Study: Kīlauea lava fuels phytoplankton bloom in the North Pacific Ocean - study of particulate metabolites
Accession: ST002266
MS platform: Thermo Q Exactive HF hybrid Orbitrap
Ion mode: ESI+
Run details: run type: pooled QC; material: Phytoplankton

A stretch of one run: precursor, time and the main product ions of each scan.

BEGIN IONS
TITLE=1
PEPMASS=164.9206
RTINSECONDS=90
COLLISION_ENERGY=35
55.9352 19
82.0144 185
83.0150 22
91.0547 25
93.0704 15
95.0861 12
100.0248 999
101.0254 107
107.0859 11
109.0653 20
109.1014 24
118.0351 403
118.9676 21
119.0358 55
119.0857 51
119.9754 15
121.0650 16
123.0405 45
123.0807 31
137.0961 22
141.0511 38
142.0347 22
147.0804 32
153.9558 13
164.9205 587
END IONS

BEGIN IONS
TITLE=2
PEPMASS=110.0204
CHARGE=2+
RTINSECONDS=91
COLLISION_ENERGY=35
58.9987 11
67.0549 94
67.9355 14
68.9828 232
69.0705 10
77.9995 11
79.0549 23
81.0342 12
81.0705 67
82.0144 169
82.0656 15
86.9933 534
87.0046 171
96.0098 31
100.0248 693
105.0037 999
113.9639 30
118.0352 285
123.0140 202
128.0194 123
131.9745 18
146.0299 20
END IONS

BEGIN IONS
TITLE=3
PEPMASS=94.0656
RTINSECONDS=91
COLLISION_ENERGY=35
62.0245 42
71.0298 999
80.0350 232
91.0547 17
94.0656 278
END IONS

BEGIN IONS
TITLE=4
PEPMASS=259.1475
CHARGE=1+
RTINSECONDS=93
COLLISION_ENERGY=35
57.0502 203
59.0477 207
80.9484 513
84.9602 566
141.0811 196
175.9918 256
205.9366 237
212.9495 252
216.9510 500
220.7424 222
221.0188 999
221.0314 492
224.1781 210
234.9611 686
235.9119 227
END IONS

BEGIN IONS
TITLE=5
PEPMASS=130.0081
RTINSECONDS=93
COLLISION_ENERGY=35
55.9351 62
60.9872 17
78.9976 150
84.0450 19
87.9451 10
88.9085 25
88.9531 110
88.9689 35
97.0081 999
102.0134 17
102.0224 11
106.9635 13
120.0238 308
123.9658 12
125.0026 29
130.0083 58
END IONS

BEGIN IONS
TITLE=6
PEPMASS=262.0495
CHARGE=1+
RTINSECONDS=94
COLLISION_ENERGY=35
70.0658 51
84.0812 30
84.9602 146
90.0030 28
116.9725 25
214.9034 171
214.9219 40
215.9041 33
216.0174 472
220.2229 159
220.2361 69
223.8163 30
232.9139 108
234.0279 645
237.9087 44
239.0334 999
253.0586 28
257.0439 610
END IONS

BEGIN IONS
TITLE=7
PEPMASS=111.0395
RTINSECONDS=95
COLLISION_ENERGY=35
55.0186 11
55.0550 20
62.9296 10
64.9975 16
67.0549 10
68.9828 253
69.0706 26
69.9836 30
77.9994 16
82.0144 140
83.0152 18
83.0497 23
83.0611 12
86.9933 561
87.0046 182
87.9941 52
88.0048 154
93.0705 23
93.9076 10
96.0098 22
97.0099 102
100.0248 692
101.0255 104
105.0037 999
106.0043 121
END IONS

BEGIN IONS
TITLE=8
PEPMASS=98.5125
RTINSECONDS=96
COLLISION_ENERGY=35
56.9430 15
56.9655 999
72.9378 19
74.9759 12
77.9994 25
86.0069 13
87.0046 264
96.0098 39
END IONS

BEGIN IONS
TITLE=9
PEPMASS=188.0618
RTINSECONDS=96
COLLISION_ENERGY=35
55.9351 930
57.0706 999
58.9708 72
65.9664 76
71.9299 110
72.9376 83
84.9602 89
88.0219 90
90.9482 336
91.9559 93
102.9256 79
105.9351 690
108.9582 77
112.9341 84
113.9637 100
116.9520 114
117.9596 99
118.9426 250
118.9673 118
119.9753 237
123.9456 604
128.9509 532
130.8477 71
131.9070 90
135.9453 278
136.9530 242
137.0146 188
146.0195 158
146.9612 437
153.9558 270
154.8524 83
163.9401 888
164.9481 92
165.0453 114
174.0509 89
181.9509 893
END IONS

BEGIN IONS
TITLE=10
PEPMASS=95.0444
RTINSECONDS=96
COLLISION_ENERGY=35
53.0394 39
62.0245 47
67.0549 56
71.0297 999
72.0285 141
77.0391 18
80.0350 265
81.0338 36
82.0144 12
END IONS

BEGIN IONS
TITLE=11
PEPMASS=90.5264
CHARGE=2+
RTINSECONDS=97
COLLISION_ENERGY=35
56.9655 999
58.5053 63
67.5106 304
70.0133 30
72.9378 30
74.9760 15
76.5158 246
77.9994 10
79.0185 285
85.5210 27
87.0046 198
88.0237 234
96.0099 37
97.0100 10
97.0290 13
108.9587 15
113.9640 139
131.9744 68
END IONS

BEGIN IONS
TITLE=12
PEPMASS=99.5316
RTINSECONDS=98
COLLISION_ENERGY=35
56.9656 106
57.0343 20
57.0455 144
57.9356 19
58.0660 18
71.0498 50
72.0451 10
72.9379 37
77.9994 69
79.0549 12
81.0705 31
82.0145 12
87.0046 999
88.0048 233
90.9483 19
96.0098 137
97.0100 192
END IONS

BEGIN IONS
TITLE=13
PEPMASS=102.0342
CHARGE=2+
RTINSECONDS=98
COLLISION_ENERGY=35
55.0550 144
56.9655 437
57.0707 62
58.0659 39
58.5053 44
59.0499 55
59.0611 24
60.0452 39
60.0815 46
60.9513 43
60.9584 204
60.9872 91
67.5106 153
69.1661 17
70.0133 57
70.7028 15
74.0607 165
74.0970 30
76.5158 111
78.9977 202
79.0185 426
83.0497 50
83.1363 16
85.0291 34
88.0237 348
90.0012 24
97.0081 999
97.0288 21
99.0065 40
106.2228 17
119.0360 47
120.0238 183
120.0327 33
128.5135 19
129.9530 16
150.7652 16
END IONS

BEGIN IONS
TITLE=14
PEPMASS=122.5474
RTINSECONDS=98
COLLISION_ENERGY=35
80.0500 12
82.0144 164
94.0657 44
100.0248 999
118.0352 416
END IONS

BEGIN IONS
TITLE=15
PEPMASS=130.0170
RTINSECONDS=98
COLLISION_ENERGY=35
55.9351 74
60.9872 13
78.9976 146
84.0449 18
88.9084 26
88.9531 118
88.9689 23
97.0080 999
102.0135 21
105.9555 10
106.9635 11
106.9922 12
120.0238 339
125.0027 23
130.0169 13
END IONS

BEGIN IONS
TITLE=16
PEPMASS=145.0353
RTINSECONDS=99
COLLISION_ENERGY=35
62.9298 76
84.9603 74
88.0761 17
97.0082 10
103.9559 52
116.9722 23
120.9651 10
121.9664 999
122.0194 596
138.9990 12
139.9957 13
145.0350 11
END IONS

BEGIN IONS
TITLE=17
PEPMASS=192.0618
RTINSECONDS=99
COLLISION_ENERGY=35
80.9485 173
95.0858 112
105.9635 211
109.9034 331
119.0494 140
128.0194 844
131.9740 93
132.8898 125
133.0647 193
145.9242 139
146.0298 217
149.9404 385
163.8840 103
168.9401 999
173.0959 113
END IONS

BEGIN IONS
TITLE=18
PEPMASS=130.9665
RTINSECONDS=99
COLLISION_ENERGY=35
60.9872 12
71.9300 107
72.9378 50
78.9977 134
84.0450 14
88.9085 20
88.9531 96
89.9068 23
89.9404 222
90.9482 14
97.0081 999
99.0123 11
102.0136 17
106.9636 27
107.9508 231
120.0238 270
125.0027 26
125.9612 267
130.9665 120
END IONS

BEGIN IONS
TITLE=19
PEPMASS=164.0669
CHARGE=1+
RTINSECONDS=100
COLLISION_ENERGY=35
55.9352 14
65.9125 13
68.9590 12
73.0655 11
79.0547 14
82.0144 214
84.9602 22
100.0248 999
105.0339 58
107.0496 13
107.0861 25
117.9602 15
118.0352 402
119.9755 22
121.1014 18
121.9852 41
122.0195 17
123.0407 47
135.0804 19
139.9823 42
139.9874 21
139.9960 40
141.0509 27
145.0650 39
149.0082 27
END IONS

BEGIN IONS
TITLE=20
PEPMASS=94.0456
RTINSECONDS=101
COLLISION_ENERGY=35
62.0245 39
71.0298 999
80.0350 263
91.0547 17
END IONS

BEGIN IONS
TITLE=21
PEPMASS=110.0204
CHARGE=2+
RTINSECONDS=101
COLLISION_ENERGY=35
55.0549 13
67.0550 96
67.9355 12
68.9433 13
68.9828 265
79.0549 25
81.0341 14
81.0704 52
82.0144 155
86.0070 14
86.9933 536
87.0046 250
91.0546 11
96.0097 46
100.0248 698
105.0037 999
113.9639 47
118.0352 304
123.0141 222
128.0194 113
128.5345 12
129.0525 11
131.9743 27
135.5765 10
146.0300 19
166.2195 10
220.4720 32
220.4858 39
END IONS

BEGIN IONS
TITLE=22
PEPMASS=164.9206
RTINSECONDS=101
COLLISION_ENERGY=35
52.8936 15
55.9351 22
57.0706 29
61.9391 12
67.0548 21
69.0152 18
82.0144 203
83.0151 28
89.0048 15
92.9468 13
93.0702 16
97.0328 12
100.0248 999
101.0254 134
102.0291 15
105.0703 16
105.9351 17
116.9516 14
118.0352 417
119.0359 51
119.0860 32
119.9755 17
123.0404 39
123.0807 23
137.0598 31
137.0962 39
141.0509 38
147.0804 34
164.9205 487
END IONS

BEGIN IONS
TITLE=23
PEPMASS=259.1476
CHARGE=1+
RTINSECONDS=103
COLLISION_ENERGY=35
58.0659 542
63.9604 134
80.9485 361
91.0938 147
105.0137 131
121.9471 151
211.9534 162
212.9497 164
216.9507 183
219.8104 999
234.9614 344
END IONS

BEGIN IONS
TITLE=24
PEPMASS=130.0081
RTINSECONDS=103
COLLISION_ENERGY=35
55.9352 82
78.9977 123
84.0450 14
88.9085 30
88.9531 92
88.9690 24
97.0081 999
99.0124 11
102.0135 18
105.9555 11
106.9637 13
120.0238 302
125.0026 30
130.0085 63
END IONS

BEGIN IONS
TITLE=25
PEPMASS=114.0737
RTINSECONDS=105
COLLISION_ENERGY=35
69.0707 10
71.9409 35
72.9378 999
73.0475 61
79.0549 13
90.9482 409
91.0579 164
96.0813 18
108.9587 64
END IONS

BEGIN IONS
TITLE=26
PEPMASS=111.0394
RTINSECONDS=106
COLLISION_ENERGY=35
55.0550 34
67.0548 11
68.9828 222
69.0454 16
69.0705 21
69.9836 34
70.0659 12
77.9993 33
82.0144 153
82.0656 15
83.0151 22
83.0497 19
83.0862 13
86.9933 510
87.0046 223
87.9939 55
88.0048 142
93.0704 19
96.0098 54
97.0100 112
100.0248 711
101.0255 91
105.0037 999
106.0043 109
END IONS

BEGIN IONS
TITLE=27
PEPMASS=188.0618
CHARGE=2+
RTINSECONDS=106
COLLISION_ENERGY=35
55.9352 385
57.0707 652
61.8272 56
71.9299 86
88.0222 79
88.9690 107
90.9482 151
105.9352 482
107.9509 57
111.5395 57
116.9520 114
118.9430 95
119.9755 176
123.9457 352
125.9612 74
128.9510 435
135.9455 173
136.9533 166
137.0144 171
141.9583 63
146.0199 224
146.9614 242
153.9559 159
159.9691 64
163.9402 887
164.9482 75
165.0459 237
174.0511 185
181.9509 756
204.0196 56
221.9168 268
231.9950 946
250.0057 999
255.0106 327
265.8010 56
273.0218 159
END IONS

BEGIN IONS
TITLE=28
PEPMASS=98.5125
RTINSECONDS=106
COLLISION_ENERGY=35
56.9655 999
72.9378 17
77.9994 21
86.0070 15
87.0046 265
96.0098 34
END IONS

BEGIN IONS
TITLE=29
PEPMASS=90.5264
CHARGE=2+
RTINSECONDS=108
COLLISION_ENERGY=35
56.9655 999
58.5053 62
67.5106 355
70.0133 26
72.0814 14
72.9378 28
74.9760 13
76.5158 241
79.0185 259
85.5211 23
87.0046 197
88.0237 221
90.5264 11
96.0099 37
97.0289 15
108.9587 15
113.9639 121
131.9743 71
END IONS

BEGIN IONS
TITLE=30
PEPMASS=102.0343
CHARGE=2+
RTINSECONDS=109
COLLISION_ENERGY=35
54.5690 18
55.0550 158
56.0502 36
56.9655 575
57.0342 19
57.0706 52
58.0659 62
58.5053 59
59.0498 75
59.0611 61
59.9617 24
60.0451 33
60.0815 22
60.9584 235
60.9872 102
64.9192 19
67.5106 230
70.0132 79
74.0607 233
74.0971 28
76.5157 100
78.9976 187
79.0185 550
83.0497 48
84.0122 20
84.0450 25
85.0289 65
85.0654 18
88.0237 450
90.0013 30
97.0081 999
97.0289 44
99.0065 41
119.0360 29
120.0238 167
120.0329 50
END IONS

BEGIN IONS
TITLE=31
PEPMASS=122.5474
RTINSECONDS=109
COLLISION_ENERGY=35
80.0501 17
82.0144 197
94.0656 67
97.0080 16
100.0248 999
118.0352 448
END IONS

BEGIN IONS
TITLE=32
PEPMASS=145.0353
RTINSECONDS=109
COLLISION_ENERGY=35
62.9298 61
84.9603 44
88.0761 13
97.0080 11
103.9559 54
116.9721 20
121.9664 999
122.0195 555
138.9987 10
145.0353 13
END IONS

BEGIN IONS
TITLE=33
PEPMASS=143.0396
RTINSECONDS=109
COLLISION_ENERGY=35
56.9430 197
59.0550 12
60.9303 13
60.9512 26
70.8818 14
72.9378 312
74.9534 20
90.9483 150
95.0494 39
96.0530 22
97.0080 28
97.0651 26
97.9691 39
101.9502 26
101.9775 21
102.0134 29
108.9585 23
113.9640 999
114.9640 22
114.9678 24
118.9426 19
118.9676 141
118.9913 28
119.9879 224
120.0238 416
125.0597 23
129.9420 13
130.9666 15
131.9744 414
136.0006 13
136.9532 27
137.0017 55
137.9712 18
137.9982 240
END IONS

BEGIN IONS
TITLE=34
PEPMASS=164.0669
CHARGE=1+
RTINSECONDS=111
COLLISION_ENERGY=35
55.9351 34
66.9945 19
81.0707 21
82.0144 232
84.9603 23
89.9137 16
90.9483 18
100.0248 999
104.0529 23
105.0338 65
107.0862 28
116.9520 36
118.0352 489
118.9676 24
119.9751 40
121.1014 29
121.9855 29
122.0192 27
123.0408 46
128.0552 17
135.0804 23
135.9453 26
139.9822 62
139.9873 33
139.9957 43
140.9722 16
141.0503 37
145.0648 32
164.0707 28
END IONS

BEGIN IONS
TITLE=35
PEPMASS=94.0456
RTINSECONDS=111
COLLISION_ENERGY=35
62.0246 37
71.0298 999
80.0350 277
91.0547 20
END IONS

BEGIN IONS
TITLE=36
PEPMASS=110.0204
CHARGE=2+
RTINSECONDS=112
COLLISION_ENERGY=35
52.8588 12
55.0549 10
63.3030 11
64.9974 19
65.7255 11
67.0549 125
67.8018 11
67.9355 20
68.9829 246
77.9994 27
79.0549 24
81.0340 16
81.0705 71
82.0144 155
82.0658 13
86.0070 24
86.9933 584
87.0046 319
88.0477 11
91.5995 12
93.2318 11
96.0098 49
98.2124 12
100.0248 724
105.0037 999
113.9640 69
118.0352 307
123.0140 185
128.0195 113
131.9745 36
146.0297 28
207.3122 12
215.8449 78
215.8582 148
END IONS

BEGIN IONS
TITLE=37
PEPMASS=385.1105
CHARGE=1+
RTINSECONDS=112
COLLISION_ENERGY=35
51.0029 24
55.0186 41
80.9484 36
84.9168 23
88.1243 28
93.9163 21
112.0762 27
114.0376 152
122.0548 30
124.0759 84
132.0479 46
134.8225 24
135.8345 25
143.1094 23
156.1458 23
162.2073 23
164.9200 32
165.0314 36
166.0864 102
175.0535 70
185.0746 25
192.0421 487
195.2049 22
210.0522 64
220.8142 131
222.0524 134
240.0626 46
243.1160 85
264.0631 999
287.1342 55
307.2613 23
308.3605 26
323.0825 120
341.0930 374
360.9072 25
379.2486 27
END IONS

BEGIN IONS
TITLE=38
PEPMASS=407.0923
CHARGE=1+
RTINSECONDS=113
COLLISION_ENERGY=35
86.0253 27
153.1113 32
164.9207 80
171.0865 34
205.0238 78
215.0735 999
221.1997 202
225.0576 42
259.2775 28
273.9346 30
291.1619 30
297.1148 102
309.1150 60
327.1261 110
331.1268 31
407.0918 548
END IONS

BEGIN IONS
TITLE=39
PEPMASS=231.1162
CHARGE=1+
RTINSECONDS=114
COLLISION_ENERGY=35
62.0618 235
84.9602 999
134.0005 282
140.0872 309
141.0006 431
142.9965 745
211.1887 360
END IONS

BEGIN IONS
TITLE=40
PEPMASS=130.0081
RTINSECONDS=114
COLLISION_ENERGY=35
55.9352 53
57.0707 11
60.9872 12
74.0970 13
78.9977 137
88.0761 11
88.9084 17
88.9532 97
88.9690 23
97.0081 999
102.0133 18
106.9635 17
120.0238 293
123.9658 11
125.0027 26
130.0086 56
END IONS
